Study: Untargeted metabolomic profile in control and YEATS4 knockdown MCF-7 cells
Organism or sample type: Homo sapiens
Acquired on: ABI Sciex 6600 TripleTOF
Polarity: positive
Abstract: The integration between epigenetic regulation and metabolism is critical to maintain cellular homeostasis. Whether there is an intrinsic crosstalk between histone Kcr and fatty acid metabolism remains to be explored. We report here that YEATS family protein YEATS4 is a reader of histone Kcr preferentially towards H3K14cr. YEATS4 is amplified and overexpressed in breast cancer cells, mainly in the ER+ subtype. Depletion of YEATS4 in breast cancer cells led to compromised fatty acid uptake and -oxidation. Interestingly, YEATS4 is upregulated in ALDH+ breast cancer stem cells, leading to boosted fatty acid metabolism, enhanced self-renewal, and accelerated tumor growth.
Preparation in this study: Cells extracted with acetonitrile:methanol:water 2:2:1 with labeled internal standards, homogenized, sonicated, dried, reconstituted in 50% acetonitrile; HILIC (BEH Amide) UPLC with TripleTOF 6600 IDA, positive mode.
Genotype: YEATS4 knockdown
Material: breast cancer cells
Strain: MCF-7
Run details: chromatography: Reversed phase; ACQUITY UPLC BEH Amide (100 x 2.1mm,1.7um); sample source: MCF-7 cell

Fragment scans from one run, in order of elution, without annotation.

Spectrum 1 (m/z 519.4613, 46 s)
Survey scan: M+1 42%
67.0561   20
69.0723   20
95.0845   20
97.1041   20
109.1045   20
121.1100   20
127.0600   10
129.0910   10
135.1156   20
136.0828   10
137.1324   10
141.8377   10
142.9798   10
155.0165   10
162.9796   20
163.1573   10
165.0404   10
175.0045   10
209.1961   20
219.2165   10
225.1299   20
227.0635   10
229.1542   10
233.2034   10
235.1734   10
237.2188   10
246.1610   10
265.2576   10
267.2205   10
339.3098   20
359.2880   10
370.3172   10
495.3125   20
495.4658   29
501.3831   20
519.4614   100

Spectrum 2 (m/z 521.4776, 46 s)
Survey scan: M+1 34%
55.0560   10
57.0699   16
71.0888   21
81.0701   21
83.0868   16
85.1024   16
86.1010   10
87.0438   10
89.0628   10
95.0859   28
97.1082   10
105.0733   58
106.0812   10
109.1045   21
117.0948   10
120.0852   16
121.1038   26
123.1211   10
133.0927   26
135.1303   10
136.0647   10
137.1340   10
149.1347   10
153.1064   10
201.1245   16
211.2072   10
229.1095   16
233.1755   10
237.2253   10
239.2404   16
261.1649   10
265.2667   10
269.1583   10
293.2042   16
313.0352   10
521.4813   100

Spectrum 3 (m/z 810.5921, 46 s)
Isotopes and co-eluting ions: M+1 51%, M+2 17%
87.0490   3
89.0628   5
133.0927   4
155.0725   4
177.1228   4
211.2113   1
219.1374   1
221.1454   3
227.2139   3
232.2622   1
233.1734   1
240.0193   1
241.1201   4
246.1521   3
259.1294   5
265.1683   3
291.2438   4
309.2079   3
327.1628   4
345.1751   4
363.1931   3
375.2910   3
397.2529   3
431.2295   3
449.2303   3
517.2440   3
521.4845   5
535.2587   3
603.2800   3
621.3070   3
707.3452   3
792.4236   3
792.5264   3
793.3892   3
793.5673   17
810.5942   100

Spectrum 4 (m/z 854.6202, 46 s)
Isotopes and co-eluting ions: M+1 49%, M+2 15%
89.0601   2
131.0705   1
133.0894   5
165.0982   1
175.1030   1
177.1210   4
184.0803   1
193.8608   1
203.1325   1
211.1357   1
219.1416   1
221.1454   1
235.1454   1
246.1389   1
247.2161   1
253.1578   1
255.1698   1
265.1775   1
291.2438   3
309.2029   1
335.2679   1
336.0120   1
340.3123   1
344.2775   1
351.2118   1
353.2242   1
397.2557   3
529.3414   1
793.5673   3
810.4061   1
810.5822   12
818.5198   1
836.5424   1
837.5914   15
851.9244   1
854.6215   100

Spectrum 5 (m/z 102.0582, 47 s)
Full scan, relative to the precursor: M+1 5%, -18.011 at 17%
41.0422   3
42.0367   3
43.0183   20
44.0522   20
46.0308   19
56.0511   100
60.0454   18
74.0251   99
84.0465   21
85.0312   3
102.0614   4

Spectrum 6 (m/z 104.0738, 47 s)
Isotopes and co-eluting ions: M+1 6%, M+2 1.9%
44.0512   100

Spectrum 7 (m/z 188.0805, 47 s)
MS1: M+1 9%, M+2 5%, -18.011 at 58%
58.9970   10
65.0414   8
85.0117   3
87.0281   4
97.0114   4
99.0275   25
106.0682   9
107.0765   25
138.0440   3
139.0481   100
140.0559   37
152.0562   42
170.0685   78

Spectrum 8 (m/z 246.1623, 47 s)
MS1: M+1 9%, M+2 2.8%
41.0395   12
44.0512   5
44.9795   5
55.0560   64
56.0500   4
57.0721   18
57.9877   10
58.9970   89
61.0120   6
65.0391   4
67.0550   72
69.0712   92
70.0287   6
73.0129   11
74.0070   10
76.0238   29
79.0544   13
81.0714   83
83.0869   56
85.0143   6
86.9914   70
88.0247   14
90.0390   8
95.0873   6
97.1069   6
99.0275   8
101.0431   22
105.0013   32
116.0555   22
120.0144   4
123.1196   7
142.1627   100
166.1618   7
183.1244   5
200.1551   33
229.1373   11

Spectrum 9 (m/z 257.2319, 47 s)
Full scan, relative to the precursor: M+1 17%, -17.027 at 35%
55.0539   16
57.0721   9
58.9959   12
67.0596   6
69.0712   16
73.0129   6
74.0070   6
76.0226   9
79.0581   9
81.0726   16
83.0856   12
85.0130   6
86.9927   12
95.0859   9
97.1069   9
101.0459   6
105.0042   6
107.0911   6
114.0971   6
116.0570   9
121.1039   6
122.0662   3
123.0822   6
139.0862   6
142.1644   100
144.0861   6
147.0602   6
166.1618   6
175.1236   6
177.1734   6
194.1878   6
196.1275   6
200.1631   16
229.1458   6
239.1232   6
246.1589   6

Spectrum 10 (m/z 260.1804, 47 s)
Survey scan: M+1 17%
41.0395   21
44.0503   32
44.9814   21
55.0570   32
56.0490   21
57.0392   21
58.9981   32
65.0391   21
67.0550   32
69.0723   100
72.0816   43
73.0141   32
76.0238   21
81.0739   43
83.0894   21
86.1011   43
87.0320   32
88.0247   43
90.0403   32
91.0580   21
95.0845   43
102.0372   32
104.0544   21
109.1045   21
113.0472   21
121.1023   21
122.0600   11
137.0633   21
141.1090   21
142.1644   53
144.0861   68
156.1771   32
161.1405   21
168.1787   32
214.1709   53
243.1035   21

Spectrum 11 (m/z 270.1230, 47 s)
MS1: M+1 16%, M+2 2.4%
45.0351   12
56.0490   8
59.0520   8
67.0573   8
81.0840   8
87.0465   21
89.0602   21
91.0553   8
93.0739   8
95.0873   8
103.0419   12
105.0373   21
122.0413   4
123.0728   30
124.0805   4
128.0775   4
131.0867   4
133.1089   4
136.0779   8
137.0880   12
138.0573   12
147.0704   8
150.0578   8
151.0614   8
153.0700   8
154.0836   4
208.1040   8
210.0997   8
214.1195   8
224.1127   16
236.9722   8
237.0869   8
242.1250   63
252.1147   33
252.2486   8
270.1254   100

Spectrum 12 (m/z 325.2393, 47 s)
45.0351   50
55.0570   50
57.0349   100
59.0531   75
67.0561   75
69.0712   50
75.0443   100
81.0726   50
91.0553   50
95.0886   50
107.0533   50
119.0924   100
121.1085   75
124.0742   50
125.0624   25
128.0187   25
131.0561   25
133.1041   50
135.1189   75
140.0426   25
141.0789   25
142.0940   25
143.0824   25
144.0810   25
145.0408   25
147.1250   50
150.0612   50
152.0840   25
154.1342   25
161.1013   50
163.1197   50
165.1344   50
171.1276   50
192.1135   25
270.1254   50
291.2055   50

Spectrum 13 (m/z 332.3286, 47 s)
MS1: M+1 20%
42.0349   4
43.0542   7
45.0351   4
55.0549   4
56.0500   19
57.0699   14
58.0659   24
60.0454   7
67.0527   4
68.0495   4
69.0712   4
70.0663   9
71.0876   21
72.0816   26
74.0602   47
81.0714   4
85.1025   21
86.0984   12
87.0491   4
88.0801   28
95.0941   4
98.9855   4
102.0940   5
104.0731   9
106.0914   4
113.1354   4
114.0761   4
118.0885   13
122.0848   63
146.1209   7
159.1203   13
173.1318   12
270.2917   40
284.3041   66
314.3197   7
332.3255   100

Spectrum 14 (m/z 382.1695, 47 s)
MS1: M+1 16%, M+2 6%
69.0338   4
74.0650   4
88.0762   6
134.0526   4
136.0763   4
154.0435   4
155.0445   4
159.1150   4
180.1112   4
182.0534   38
194.0527   33
250.1171   100
270.2917   4
284.3088   10
332.3307   21
336.3754   4
364.2949   4
382.1696   14

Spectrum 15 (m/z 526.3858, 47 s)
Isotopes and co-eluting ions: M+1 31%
56.0532   2
132.0862   2
147.0789   2
159.1008   12
180.1168   2
182.0553   10
187.1015   5
188.0755   100
194.0527   5
195.0720   2
205.1063   41
207.1219   2
227.0297   2
229.1756   2
244.1125   5
250.1193   12
262.1289   5
264.8778   2
265.2691   2
268.1794   2
270.2409   2
274.2874   2
282.1825   2
294.2979   7
312.2501   2
322.2904   2
337.2911   5
339.3073   2
340.2995   2
341.8802   2
352.1581   2
354.2976   2
356.2764   2
382.1641   7
382.2878   5
413.3825   5

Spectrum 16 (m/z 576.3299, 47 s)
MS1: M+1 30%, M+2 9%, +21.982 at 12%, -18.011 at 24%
83.0881   11
86.0984   17
89.0602   11
133.1041   6
145.8900   6
146.0666   11
148.0349   6
151.1028   6
159.1150   17
169.0967   6
177.1154   11
183.1187   11
187.1131   23
187.8578   6
188.0678   11
193.1610   6
201.1306   6
203.1506   11
205.1063   11
247.1609   11
254.1943   6
258.1418   6
272.8578   6
275.1865   6
277.1881   6
282.1966   11
284.9774   6
287.1500   39
290.1824   6
356.1703   100
374.1948   17
385.2943   11
387.2968   17
445.2657   11
455.2556   23
558.4036   11

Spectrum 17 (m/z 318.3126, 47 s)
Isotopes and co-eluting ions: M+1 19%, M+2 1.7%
57.0720   4
70.0674   7
71.0887   2
88.0774   22
102.0939   10
106.0898   5
256.2731   100
270.2937   8
282.2719   2
288.3035   66
300.2997   9
318.3110   65

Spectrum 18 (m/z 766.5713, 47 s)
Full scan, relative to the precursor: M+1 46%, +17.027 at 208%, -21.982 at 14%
184.0783   37
339.3044   3
625.5419   100
758.6031   81
766.5784   11

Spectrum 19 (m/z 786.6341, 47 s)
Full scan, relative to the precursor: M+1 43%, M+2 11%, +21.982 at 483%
184.0802   61
780.5873   23
786.6340   100

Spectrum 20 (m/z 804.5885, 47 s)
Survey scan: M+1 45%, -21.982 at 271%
184.0802   52
786.6379   28
804.5909   100

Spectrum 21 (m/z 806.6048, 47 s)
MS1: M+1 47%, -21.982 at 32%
184.0802   55
804.5909   5
806.6053   100

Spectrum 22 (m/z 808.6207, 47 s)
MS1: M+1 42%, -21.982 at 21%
184.0802   56
806.6053   9
808.6223   100

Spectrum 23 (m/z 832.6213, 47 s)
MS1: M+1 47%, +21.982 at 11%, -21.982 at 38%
184.0802   49
808.6182   36
832.6199   100

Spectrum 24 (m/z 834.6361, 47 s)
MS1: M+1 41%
184.0802   44
832.6240   16
834.6366   100

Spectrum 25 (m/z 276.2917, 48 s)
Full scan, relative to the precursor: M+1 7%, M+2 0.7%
57.0720   4
70.0663   6
88.0787   13
89.0813   2
102.0953   3
106.0898   9
230.2595   2
256.2753   17
258.2793   5
274.2848   100
276.2924   27

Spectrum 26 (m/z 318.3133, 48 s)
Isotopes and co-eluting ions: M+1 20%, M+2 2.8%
57.0720   3
70.0663   6
88.0774   15
102.0939   10
256.2753   100
276.2901   6
300.3046   5
318.3136   75

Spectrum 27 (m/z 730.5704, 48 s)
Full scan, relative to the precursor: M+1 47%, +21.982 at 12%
184.0802   100
730.5677   73

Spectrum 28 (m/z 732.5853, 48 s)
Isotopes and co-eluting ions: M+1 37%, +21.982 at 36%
184.0802   100
730.5677   6
732.5824   80

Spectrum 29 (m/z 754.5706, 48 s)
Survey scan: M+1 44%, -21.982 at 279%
86.0971   2
184.0802   100
732.5824   53
754.5674   100

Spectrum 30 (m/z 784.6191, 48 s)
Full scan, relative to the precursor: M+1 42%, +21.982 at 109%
184.0802   73
782.6030   17
784.6172   100
